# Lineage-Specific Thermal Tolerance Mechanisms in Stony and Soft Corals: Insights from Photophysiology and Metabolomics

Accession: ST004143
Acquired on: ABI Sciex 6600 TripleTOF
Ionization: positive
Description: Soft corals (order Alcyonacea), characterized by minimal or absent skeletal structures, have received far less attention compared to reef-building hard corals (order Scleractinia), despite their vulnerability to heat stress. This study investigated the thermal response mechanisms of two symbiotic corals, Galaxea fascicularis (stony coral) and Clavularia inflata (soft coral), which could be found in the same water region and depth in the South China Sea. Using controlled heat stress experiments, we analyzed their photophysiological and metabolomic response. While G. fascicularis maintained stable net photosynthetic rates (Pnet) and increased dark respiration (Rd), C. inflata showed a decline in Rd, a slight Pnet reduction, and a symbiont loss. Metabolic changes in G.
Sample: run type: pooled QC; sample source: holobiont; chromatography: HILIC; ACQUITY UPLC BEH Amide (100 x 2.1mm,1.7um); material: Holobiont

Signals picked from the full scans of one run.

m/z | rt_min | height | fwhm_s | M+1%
272.197 | 4.70 | 2.2e6 | 3 | -
115.087 | 4.73 | 3.9e6 | 3 | -
228.134 | 4.73 | 1.3e6 | 5 | -
405.150 | 4.76 | 2.5e6 | 5 | 22
102.066 | 4.77 | 1.2e6 | 5 | -
115.087 | 4.79 | 7.6e6 | 4 | 6
83.060 | 4.79 | 5.8e6 | 7 | -
126.077 | 4.79 | 4.5e6 | 8 | -
221.124 | 4.79 | 4.0e6 | 4 | -
177.066 | 4.79 | 2.9e6 | 7 | -
184.058 | 4.79 | 2.5e6 | 8 | -
680.285 | 4.79 | 2.2e6 | 9 | -
790.313 | 4.79 | 1.6e6 | 5 | 38
144.066 | 4.79 | 1.4e6 | 7 | -
203.103 | 4.79 | 1.0e6 | 7 | -
131.129 | 4.79 | 9.9e5 | 9 | -
204.123 | 4.80 | 4.0e6 | 3 | -
220.129 | 4.80 | 2.1e6 | 6 | -
192.123 | 4.80 | 1.8e6 | 7 | -
148.097 | 4.81 | 4.4e6 | 3 | -
398.374 | 4.81 | 1.5e6 | 12 | -
219.145 | 4.82 | 4.2e6 | 2 | -
290.219 | 4.82 | 3.4e6 | 3 | -
201.123 | 4.82 | 1.5e6 | 4 | -
190.107 | 4.83 | 4.3e6 | 3 | -
343.174 | 4.84 | 5.9e6 | 10 | -
500.245 | 4.85 | 1.3e7 | 3 | 34
160.062 | 4.85 | 2.8e6 | 3 | -
516.222 | 4.85 | 2.7e6 | 5 | -
159.992 | 4.85 | 2.3e6 | 11 | -
160.134 | 4.85 | 2.2e6 | 3 | -
199.056 | 4.85 | 1.2e6 | 3 | -
258.065 | 4.86 | 1.3e7 | 6 | -
299.091 | 4.86 | 3.8e6 | 5 | -
413.177 | 4.86 | 3.5e6 | 6 | -
402.260 | 4.86 | 2.2e6 | 3 | -
242.087 | 4.87 | 1.5e7 | 6 | 16
409.716 | 4.87 | 5.9e6 | 4 | -
260.098 | 4.87 | 5.2e6 | 5 | -
283.114 | 4.87 | 4.6e6 | 7 | -
251.625 | 4.87 | 3.5e6 | 3 | -
489.260 | 4.87 | 3.1e6 | 4 | 70
656.338 | 4.87 | 1.4e6 | 3 | -
497.249 | 4.88 | 4.7e6 | 4 | -
659.345 | 4.88 | 3.6e6 | 5 | -
796.455 | 4.88 | 3.4e6 | 3 | -
276.075 | 4.88 | 1.5e6 | 5 | -
429.154 | 4.88 | 1.5e6 | 4 | -
401.177 | 4.90 | 1.2e7 | 5 | 29
333.202 | 4.90 | 9.8e6 | 5 | 15
102.055 | 4.90 | 9.7e6 | 8 | -
417.154 | 4.90 | 7.4e6 | 6 | -
79.797 | 4.90 | 1.6e6 | 3 | -
417.704 | 4.91 | 5.1e6 | 5 | 53
568.806 | 4.91 | 3.6e6 | 3 | -
142.086 | 4.91 | 2.6e6 | 15 | -
410.716 | 4.91 | 2.0e6 | 3 | -
560.266 | 4.92 | 3.6e6 | 5 | -
160.132 | 4.92 | 2.2e6 | 6 | -
357.142 | 4.93 | 9.8e6 | 10 | 17
355.183 | 4.93 | 2.8e6 | 7 | -
112.076 | 4.93 | 2.7e6 | 9 | -
158.081 | 4.93 | 1.9e6 | 10 | -
166.051 | 4.94 | 2.5e6 | 25 | -
144.033 | 4.94 | 2.0e6 | 11 | -
163.104 | 4.95 | 3.5e6 | 11 | -
303.191 | 4.95 | 2.7e6 | 5 | -
196.133 | 4.95 | 1.9e6 | 5 | -
132.102 | 4.95 | 1.7e6 | 13 | -
290.219 | 4.96 | 3.7e6 | 7 | -
183.061 | 4.96 | 2.9e6 | 9 | -
160.120 | 4.97 | 4.0e6 | 4 | -
146.118 | 4.97 | 1.2e6 | 6 | -
82.065 | 4.98 | 1.2e7 | 2 | -
174.136 | 4.98 | 3.2e6 | 5 | -
126.022 | 4.98 | 1.7e6 | 11 | -
115.095 | 4.98 | 1.4e6 | 19 | -
145.105 | 4.98 | 1.3e6 | 11 | -
138.103 | 4.98 | 9.9e5 | 9 | -
156.113 | 4.99 | 5.7e6 | 6 | -
118.086 | 4.99 | 5.0e6 | 4 | -
244.049 | 4.99 | 2.8e6 | 5 | -
113.107 | 4.99 | 2.2e6 | 6 | -
111.092 | 4.99 | 1.8e6 | 48 | -
101.035 | 4.99 | 1.6e6 | 13 | -
155.129 | 4.99 | 1.5e6 | 7 | -
84.081 | 4.99 | 1.3e6 | 6 | -
275.160 | 5.00 | 2.3e6 | 3 | -
343.147 | 5.00 | 2.3e6 | 4 | -
250.053 | 5.00 | 1.3e6 | 6 | -
115.087 | 5.02 | 1.1e7 | 12 | -
128.071 | 5.02 | 6.9e6 | 7 | -
228.072 | 5.02 | 3.6e6 | 5 | -
147.078 | 5.02 | 2.6e6 | 9 | -
285.144 | 5.02 | 1.6e6 | 9 | -
212.128 | 5.02 | 1.0e6 | 5 | -
318.116 | 5.03 | 6.9e6 | 3 | -
126.077 | 5.03 | 6.1e6 | 7 | -
410.276 | 5.03 | 3.9e6 | 3 | -
104.109 | 5.03 | 1.7e6 | 4 | -
400.171 | 5.03 | 9.8e5 | 9 | -
85.028 | 5.04 | 1.3e7 | 3 | -
277.089 | 5.04 | 6.6e6 | 5 | -
325.131 | 5.04 | 3.5e6 | 7 | -
145.049 | 5.04 | 2.6e6 | 4 | -
205.121 | 5.04 | 1.9e6 | 3 | -
397.160 | 5.04 | 1.5e6 | 11 | -
158.071 | 5.04 | 9.6e5 | 7 | -
361.161 | 5.05 | 4.4e6 | 3 | -
402.260 | 5.05 | 2.2e6 | 3 | -
549.219 | 5.05 | 1.7e6 | 8 | -
161.094 | 5.06 | 7.8e6 | 5 | -
118.086 | 5.06 | 7.4e6 | 8 | -
101.071 | 5.06 | 4.1e6 | 8 | -
144.982 | 5.06 | 2.4e6 | 58 | -
192.079 | 5.06 | 2.3e6 | 4 | -
472.254 | 5.06 | 2.3e6 | 3 | -
190.108 | 5.06 | 2.0e6 | 10 | -
447.197 | 5.06 | 1.5e6 | 9 | -
273.145 | 5.06 | 1.5e6 | 3 | -
202.108 | 5.06 | 1.4e6 | 9 | -
186.077 | 5.06 | 1.1e6 | 5 | -
244.167 | 5.07 | 5.5e6 | 6 | -
274.103 | 5.07 | 5.2e6 | 7 | -
130.086 | 5.07 | 3.9e6 | 6 | -
220.129 | 5.07 | 2.6e6 | 18 | -
213.113 | 5.07 | 1.3e6 | 5 | -
112.087 | 5.07 | 1.2e6 | 12 | -
73.076 | 5.07 | 1.2e6 | 9 | -
216.098 | 5.07 | 1.1e6 | 6 | -
429.187 | 5.08 | 1.9e6 | 15 | -
126.077 | 5.09 | 6.7e6 | 3 | -
540.219 | 5.09 | 4.0e6 | 12 | 35
180.077 | 5.09 | 3.3e6 | 4 | -
276.155 | 5.09 | 3.3e6 | 7 | -
398.374 | 5.09 | 2.7e6 | 7 | -
203.103 | 5.09 | 2.4e6 | 8 | -
164.093 | 5.09 | 1.6e6 | 10 | -
137.082 | 5.09 | 1.1e6 | 10 | -
97.040 | 5.09 | 9.7e5 | 5 | -
75.055 | 5.09 | 9.6e5 | 5 | -
437.154 | 5.09 | 9.6e5 | 4 | -
88.076 | 5.11 | 1.3e7 | 4 | -
665.267 | 5.11 | 5.7e6 | 8 | 42
228.145 | 5.11 | 5.1e6 | 5 | -
679.282 | 5.11 | 4.3e6 | 8 | 39
554.235 | 5.11 | 2.4e6 | 11 | 29
383.145 | 5.11 | 2.0e6 | 13 | -
433.182 | 5.11 | 1.7e6 | 11 | -
113.071 | 5.11 | 1.5e6 | 13 | -
142.098 | 5.11 | 1.5e6 | 3 | -
214.144 | 5.11 | 1.4e6 | 4 | -
244.129 | 5.11 | 1.3e6 | 3 | -
126.066 | 5.11 | 1.2e6 | 9 | -
152.082 | 5.11 | 1.1e6 | 9 | -
141.077 | 5.11 | 9.9e5 | 3 | -
204.105 | 5.12 | 7.8e6 | 3 | -
162.067 | 5.12 | 3.8e6 | 13 | -
90.055 | 5.12 | 3.2e6 | 3 | -
114.066 | 5.12 | 1.4e6 | 11 | -
188.093 | 5.12 | 1.3e6 | 9 | -
189.113 | 5.12 | 1.2e6 | 7 | -
120.102 | 5.12 | 1.1e6 | 7 | -
219.098 | 5.12 | 1.0e6 | 9 | -
301.140 | 5.13 | 3.9e6 | 3 | -
206.138 | 5.13 | 2.4e6 | 3 | -
71.060 | 5.14 | 2.1e6 | 5 | -
258.145 | 5.14 | 1.9e6 | 3 | -
170.048 | 5.15 | 3.9e6 | 2 | -
322.990 | 5.15 | 1.5e6 | 13 | -
87.044 | 5.16 | 9.4e6 | 5 | -
71.061 | 5.16 | 3.7e6 | 3 | -
193.020 | 5.16 | 2.7e6 | 5 | -
100.087 | 5.16 | 1.5e6 | 8 | -
199.098 | 5.16 | 1.4e6 | 17 | -
104.071 | 5.17 | 9.6e6 | 5 | -
86.060 | 5.17 | 7.8e6 | 5 | -
156.113 | 5.17 | 5.9e6 | 4 | -
88.087 | 5.17 | 3.9e6 | 5 | -
333.213 | 5.17 | 3.2e6 | 3 | -
101.095 | 5.17 | 1.5e6 | 4 | -
245.149 | 5.19 | 3.9e6 | 8 | -
206.113 | 5.19 | 2.4e6 | 11 | -
289.139 | 5.20 | 5.5e6 | 4 | -
118.086 | 5.22 | 7.2e6 | 3 | -
196.133 | 5.22 | 3.4e6 | 5 | -
115.087 | 5.22 | 2.9e6 | 7 | -
91.050 | 5.22 | 1.0e6 | 27 | -
177.088 | 5.22 | 1.0e6 | 16 | -
160.088 | 5.23 | 8.5e6 | 7 | -
160.090 | 5.23 | 7.7e6 | 4 | -
161.094 | 5.23 | 4.1e6 | 5 | -
415.171 | 5.23 | 2.3e6 | 9 | -
164.093 | 5.23 | 1.8e6 | 8 | -
112.051 | 5.23 | 1.4e6 | 20 | -
397.160 | 5.23 | 1.3e6 | 9 | -
240.159 | 5.23 | 1.0e6 | 3 | -
665.267 | 5.24 | 7.1e6 | 6 | 30
679.282 | 5.24 | 5.5e6 | 5 | -
144.065 | 5.24 | 5.4e6 | 7 | -
